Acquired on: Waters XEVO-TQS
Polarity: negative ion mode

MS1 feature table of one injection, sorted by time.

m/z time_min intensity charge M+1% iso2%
196.924 6.72 1.4e6 - - -
172.724 6.76 3.3e6 - - -
194.876 6.76 1.9e6 - - -
127.973 6.76 1.8e6 - - -
477.699 6.76 1.7e6 - - -
77.137 6.76 1.3e6 - - -
478.851 6.76 1.3e6 - - -
155.118 6.76 1.3e6 - - -
196.988 6.76 1.2e6 - - -
160.944 6.76 1.2e6 - - -
194.363 6.76 1.1e6 - - -
180.279 6.76 1.0e6 - - -
265.233 6.76 9.0e5 - - -
450.366 6.81 3.4e6 - - -
172.532 6.81 1.7e6 - - -
202.814 6.81 7.2e5 - - -
255.310 6.85 3.7e6 - - -
79.058 6.85 1.5e6 - - -
210.561 6.85 1.0e6 - - -
265.041 6.90 2.3e6 - - -
173.108 6.90 2.2e6 - - -
215.362 6.90 1.2e6 - - -
214.786 6.94 5.6e6 - - -
214.850 6.94 4.3e6 - - -
214.722 6.94 3.1e6 - - -
115.296 6.94 2.4e6 - - -
451.198 6.94 2.2e6 - - -
450.686 6.94 2.2e6 - - -
194.940 6.94 2.0e6 - - -
264.977 6.94 1.9e6 - - -
78.738 6.94 1.9e6 - - -
136.808 6.94 1.8e6 - - -
128.101 6.94 1.3e6 - - -
197.052 6.94 1.1e6 - - -
256.206 6.94 9.9e5 - - -
477.763 6.94 8.7e5 - - -
215.042 6.98 5.4e6 - - -
214.914 6.98 4.7e6 - - -
214.658 6.98 3.2e6 - - -
451.134 6.98 2.0e6 - - -
450.878 6.98 1.8e6 - - -
136.872 6.98 1.8e6 - - -
296.090 6.98 1.8e6 - - -
137.256 6.98 1.6e6 - - -
121.378 6.98 1.2e6 - - -
135.975 6.98 1.0e6 - - -
499.015 6.98 8.2e5 - - -
477.891 7.03 2.1e6 - - -
194.812 7.03 2.0e6 - - -
194.684 7.03 1.9e6 - - -
140.521 7.03 1.8e6 - - -
135.911 7.03 1.4e6 - - -
195.068 7.03 1.1e6 - - -
195.196 7.03 1.1e6 - - -
166.002 7.03 1.1e6 - - -
172.788 7.07 3.6e6 - - -
282.774 7.07 2.7e6 - - -
76.945 7.07 2.4e6 - - -
194.748 7.07 1.8e6 - - -
196.860 7.07 1.6e6 - - -
133.094 7.07 1.6e6 - - -
264.849 7.07 1.4e6 - - -
146.667 7.07 1.3e6 - - -
174.581 7.07 1.3e6 - - -
175.029 7.07 1.3e6 - - -
73.232 7.12 5.2e6 - - -
72.912 7.12 4.6e6 - - -
114.912 7.12 3.0e6 - - -
119.201 7.12 1.7e6 - - -
232.967 7.12 1.4e6 - - -
99.034 7.12 1.3e6 - - -
398.835 7.12 1.1e6 - - -
451.582 7.12 9.6e5 - - -
202.174 7.12 8.2e5 - - -
478.787 7.12 8.1e5 - - -
116.448 7.16 8.0e6 - - -
72.848 7.16 6.0e6 - - -
72.976 7.16 5.9e6 - - -
73.296 7.16 4.8e6 - - -
72.720 7.16 4.4e6 - - -
72.464 7.16 2.6e6 - - -
136.680 7.16 1.9e6 - - -
478.467 7.16 1.6e6 - - -
151.277 7.16 1.3e6 - - -
128.037 7.16 1.1e6 - - -
135.847 7.16 1.0e6 - - -
125.732 7.16 7.3e5 - - -
283.094 7.20 2.9e6 - - -
172.660 7.20 2.7e6 - - -
166.194 7.20 1.2e6 - - -
265.105 7.20 1.0e6 - - -
158.832 7.20 9.6e5 - - -
77.009 7.20 6.3e5 - - -
255.438 7.25 4.2e6 - - -
450.622 7.25 2.0e6 - - -
150.893 7.25 1.2e6 - - -
210.753 7.29 2.3e6 - - -
154.990 7.29 2.2e6 - - -
196.668 7.29 2.0e6 - - -
154.670 7.29 1.7e6 - - -
